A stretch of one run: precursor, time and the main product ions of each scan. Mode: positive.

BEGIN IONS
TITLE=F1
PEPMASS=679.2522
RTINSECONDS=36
126.051 7
204.088 4
337.107 44
338.104 4
365.133 100
366.137 24
END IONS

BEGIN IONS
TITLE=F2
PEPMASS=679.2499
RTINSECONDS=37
337.102 44
338.109 9
365.137 100
366.101 6
366.136 19
END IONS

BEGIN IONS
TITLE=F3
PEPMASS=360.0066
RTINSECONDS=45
103.049 13
105.033 25
158.928 5
160.019 6
163.074 100
164.073 11
175.982 8
179.069 6
184.853 6
191.023 7
201.123 6
216.046 10
219.072 7
224.043 8
244.117 8
247.989 7
253.114 6
267.045 5
274.038 6
276.950 11
285.945 11
299.120 7
315.032 7
319.904 9
325.243 9
340.134 6
341.782 6
END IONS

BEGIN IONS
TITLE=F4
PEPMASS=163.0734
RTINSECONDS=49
84.960 5
103.047 8
105.033 54
106.034 6
135.077 4
151.017 6
151.050 13
154.964 5
155.130 6
163.072 100
END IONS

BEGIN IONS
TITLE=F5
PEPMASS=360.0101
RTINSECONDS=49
96.044 7
105.032 11
116.002 7
121.046 9
124.950 5
129.052 5
139.060 5
141.073 8
149.059 9
150.063 6
163.076 100
164.081 8
165.082 6
169.100 5
180.871 5
182.161 6
185.095 5
189.011 6
201.029 8
201.092 6
203.075 4
250.116 6
254.023 9
273.053 7
313.936 6
339.913 4
350.699 7
358.103 5
END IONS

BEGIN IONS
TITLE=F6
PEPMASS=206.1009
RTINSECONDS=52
105.034 5
117.056 5
118.065 15
132.079 8
142.065 6
143.074 9
144.078 11
146.059 32
159.091 10
170.059 8
188.029 7
188.069 100
189.073 11
206.104 4
END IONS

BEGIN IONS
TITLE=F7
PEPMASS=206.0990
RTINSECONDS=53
118.066 9
132.080 5
142.066 5
143.071 6
144.079 12
146.060 40
159.092 9
188.070 100
189.071 7
END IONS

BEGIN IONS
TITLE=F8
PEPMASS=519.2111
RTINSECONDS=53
138.063 11
146.060 15
147.061 9
160.072 9
178.998 9
188.029 9
188.070 100
189.073 14
202.022 8
205.099 82
206.101 9
209.121 10
212.034 8
285.020 8
304.009 13
315.152 8
329.175 8
337.103 11
338.097 11
369.055 12
385.112 8
419.957 12
422.080 10
428.013 9
434.162 9
447.179 10
458.988 8
498.884 11
END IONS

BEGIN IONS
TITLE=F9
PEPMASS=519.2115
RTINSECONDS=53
117.055 7
118.065 7
144.083 6
145.085 6
146.061 17
158.042 9
160.989 7
181.006 5
188.069 89
189.075 15
193.018 9
201.038 7
205.058 7
205.095 100
206.105 17
209.122 5
211.982 9
241.981 7
337.064 6
337.101 7
356.195 6
365.152 5
368.060 6
383.078 8
414.993 7
427.058 6
449.675 10
503.121 8
END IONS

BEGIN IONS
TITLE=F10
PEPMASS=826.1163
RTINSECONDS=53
146.061 5
170.056 4
188.071 18
203.052 8
205.096 34
206.103 4
540.005 8
622.029 100
623.029 12
644.002 7
END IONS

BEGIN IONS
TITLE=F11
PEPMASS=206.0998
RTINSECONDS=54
118.065 11
132.081 5
144.080 9
146.060 36
159.090 8
188.070 100
189.072 13
END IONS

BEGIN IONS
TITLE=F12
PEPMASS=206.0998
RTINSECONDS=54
118.064 11
132.082 4
144.079 8
146.060 25
159.092 6
188.070 100
189.073 14
END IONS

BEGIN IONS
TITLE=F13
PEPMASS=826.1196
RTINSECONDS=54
118.063 4
146.059 9
172.939 4
188.069 18
189.075 8
205.097 29
206.102 5
393.973 5
395.943 4
411.991 5
477.998 8
540.004 17
566.567 5
622.030 100
623.024 8
623.073 5
624.029 5
644.014 5
END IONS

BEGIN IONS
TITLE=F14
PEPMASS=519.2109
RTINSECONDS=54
132.100 5
144.082 9
145.085 4
146.061 15
159.097 6
188.072 70
189.075 20
205.099 100
207.068 6
209.120 5
212.044 5
231.028 4
231.106 4
239.005 7
254.989 5
285.056 4
286.060 4
304.918 4
337.129 6
348.984 5
359.048 7
361.050 7
384.870 4
460.521 6
487.544 5
488.040 5
516.305 5
END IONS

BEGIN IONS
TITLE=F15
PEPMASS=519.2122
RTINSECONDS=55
144.079 5
146.063 13
159.094 4
188.070 69
189.074 15
205.098 100
206.100 11
304.057 4
337.098 6
384.461 4
434.714 4
501.099 4
END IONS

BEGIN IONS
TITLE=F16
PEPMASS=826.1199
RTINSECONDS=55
146.058 4
188.071 20
205.097 24
393.967 4
477.993 4
622.026 100
623.039 15
END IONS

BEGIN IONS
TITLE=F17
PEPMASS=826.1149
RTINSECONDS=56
146.058 7
188.068 10
203.053 5
205.097 30
206.100 6
475.998 8
540.006 4
621.950 5
622.028 100
623.030 22
644.023 5
END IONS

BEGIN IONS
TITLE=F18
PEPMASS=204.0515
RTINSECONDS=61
118.066 20
143.071 4
144.080 20
146.060 45
159.092 8
170.063 5
188.070 100
189.071 5
END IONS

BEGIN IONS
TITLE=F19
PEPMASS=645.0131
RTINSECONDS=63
127.087 18
149.061 83
219.030 19
299.035 15
332.128 19
334.964 16
335.095 18
337.101 87
369.867 17
375.829 26
428.104 17
449.843 18
497.502 20
502.949 28
529.513 22
537.004 19
541.113 19
542.008 15
546.258 21
561.992 18
563.079 26
571.313 16
579.943 19
582.009 18
591.138 21
603.010 19
623.044 27
645.018 100
END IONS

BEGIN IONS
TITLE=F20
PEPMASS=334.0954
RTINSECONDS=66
105.033 6
149.059 100
150.062 13
END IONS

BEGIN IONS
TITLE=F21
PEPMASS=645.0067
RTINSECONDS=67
113.058 29
149.056 62
193.055 20
213.160 25
245.056 26
272.177 22
278.154 19
291.035 20
315.120 41
318.839 16
334.092 22
335.109 16
337.111 24
350.920 16
371.909 23
383.008 16
409.058 16
419.124 19
495.812 29
516.069 21
519.217 16
535.825 18
586.017 24
622.029 22
639.964 16
641.281 18
641.507 23
645.011 100
END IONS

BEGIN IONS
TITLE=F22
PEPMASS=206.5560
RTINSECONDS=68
84.045 8
105.030 14
109.068 6
115.053 9
118.054 11
118.067 19
119.068 9
134.978 6
141.089 5
142.063 20
144.077 6
146.059 25
147.064 7
161.129 9
163.938 9
170.058 8
179.000 5
188.070 100
189.073 7
194.969 7
197.008 19
198.005 12
200.981 7
204.052 10
END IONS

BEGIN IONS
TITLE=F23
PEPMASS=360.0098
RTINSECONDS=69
105.032 30
123.056 5
149.054 17
163.052 14
163.077 100
164.063 7
190.958 7
202.096 6
220.003 7
245.022 7
247.134 5
275.024 5
291.925 7
292.906 5
294.964 8
298.044 5
308.103 6
319.062 6
325.173 7
330.888 5
337.209 6
337.414 6
338.902 4
339.689 5
343.181 5
355.892 5
END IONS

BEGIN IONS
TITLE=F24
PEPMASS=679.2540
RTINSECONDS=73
337.101 51
338.107 15
365.135 100
366.141 13
367.141 5
398.994 4
428.016 4
END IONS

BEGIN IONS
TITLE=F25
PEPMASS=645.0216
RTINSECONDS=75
149.059 43
150.057 35
181.081 24
186.906 18
191.020 19
196.995 18
246.901 27
281.983 29
300.935 21
315.095 28
316.106 18
332.973 21
333.069 24
335.173 25
337.109 100
347.939 30
358.029 22
384.962 19
385.695 20
404.971 20
479.047 20
489.554 22
541.500 28
556.514 27
606.931 23
622.019 19
628.150 21
638.818 21
END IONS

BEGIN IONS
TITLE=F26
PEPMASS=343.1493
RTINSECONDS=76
88.074 4
105.034 20
118.089 7
149.058 6
163.042 9
163.074 100
164.078 15
167.045 6
198.078 8
226.034 5
226.987 5
263.060 4
END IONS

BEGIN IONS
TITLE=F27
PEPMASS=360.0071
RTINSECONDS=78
77.038 9
95.026 5
105.034 14
115.056 6
117.069 5
149.055 5
150.061 8
163.075 100
164.070 6
197.086 11
216.114 6
226.869 5
249.065 8
277.034 6
283.949 6
301.211 6
308.854 6
322.152 5
339.205 7
343.161 6
357.233 6
END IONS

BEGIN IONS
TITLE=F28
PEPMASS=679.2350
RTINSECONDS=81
337.105 47
338.106 13
365.137 100
366.137 28
539.602 5
END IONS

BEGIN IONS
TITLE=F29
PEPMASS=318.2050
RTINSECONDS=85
106.030 5
128.108 6
138.094 5
140.916 6
149.059 100
149.962 7
150.061 86
151.068 20
155.115 7
172.957 8
173.125 18
176.070 6
186.084 5
190.896 8
202.120 6
219.136 21
232.049 5
247.134 6
247.250 9
311.907 7
END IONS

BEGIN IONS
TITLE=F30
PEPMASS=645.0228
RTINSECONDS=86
149.059 100
150.064 12
196.967 21
237.054 20
239.931 14
261.019 21
266.931 18
281.095 30
288.034 22
328.039 13
333.100 18
334.826 18
337.105 80
338.117 21
366.136 16
377.982 21
405.171 18
420.195 15
500.224 17
501.489 17
528.870 15
537.019 15
553.022 22
568.106 14
585.131 14
602.009 26
618.711 21
622.030 13
END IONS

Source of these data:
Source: Homo sapiens
Mass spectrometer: impact
Run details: method: C18 reverse phase, ESI positive, Maxis Impact HD; time: day 2; material: feces; extract: ethanol-water (9:1); clinical group: healthy
Data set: Malawi Legume Study
Accession: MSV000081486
